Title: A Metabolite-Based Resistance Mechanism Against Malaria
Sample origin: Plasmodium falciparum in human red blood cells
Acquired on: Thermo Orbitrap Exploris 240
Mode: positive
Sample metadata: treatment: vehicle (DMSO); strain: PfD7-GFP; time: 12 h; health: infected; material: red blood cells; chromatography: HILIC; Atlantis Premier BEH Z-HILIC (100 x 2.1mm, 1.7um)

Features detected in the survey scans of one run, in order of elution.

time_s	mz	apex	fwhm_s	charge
737	842.1093	6.2e4	6	-
738	890.5282	2.1e5	6	-
738	757.1511	9.0e4	8	-
738	287.0802	9.0e4	53	-
738	251.1848	7.4e4	194	-
738	388.2534	6.1e4	32	-
739	332.5612	4.8e5	5	-
739	184.0730	4.1e5	6	-
739	239.1056	3.6e5	6	-
739	73.9025	3.3e5	6	-
739	797.1585	3.1e5	6	-
739	841.1102	2.8e5	5	3
739	335.0633	2.3e5	7	-
739	763.0316	1.9e5	9	-
739	764.0395	1.8e5	13	1
739	797.2641	1.6e5	8	-
739	292.0576	1.3e5	6	-
739	425.1959	1.3e5	9	-
739	690.5704	1.2e5	7	2
739	375.1980	1.1e5	6	-
739	188.1277	1.0e5	8	-
739	333.0630	9.3e4	4	-
739	168.0685	7.7e4	7	-
739	717.0262	7.2e4	10	-
739	148.0602	6.8e4	8	-
739	124.0521	6.0e4	15	-
740	796.9470	1.8e5	5	-
740	702.0717	1.3e5	12	1
740	657.8740	1.3e5	12	2
740	683.0883	1.2e5	7	2
740	757.4012	1.2e5	13	-
740	841.7224	1.0e5	7	-
740	891.1747	1.0e5	8	-
740	799.3166	8.1e4	7	-
740	891.2335	8.0e4	5	-
740	797.4215	7.5e4	18	-
740	542.0671	7.0e4	6	-
740	288.2529	6.8e4	9	-
740	438.3781	6.7e4	151	-
740	796.3149	6.5e4	9	-
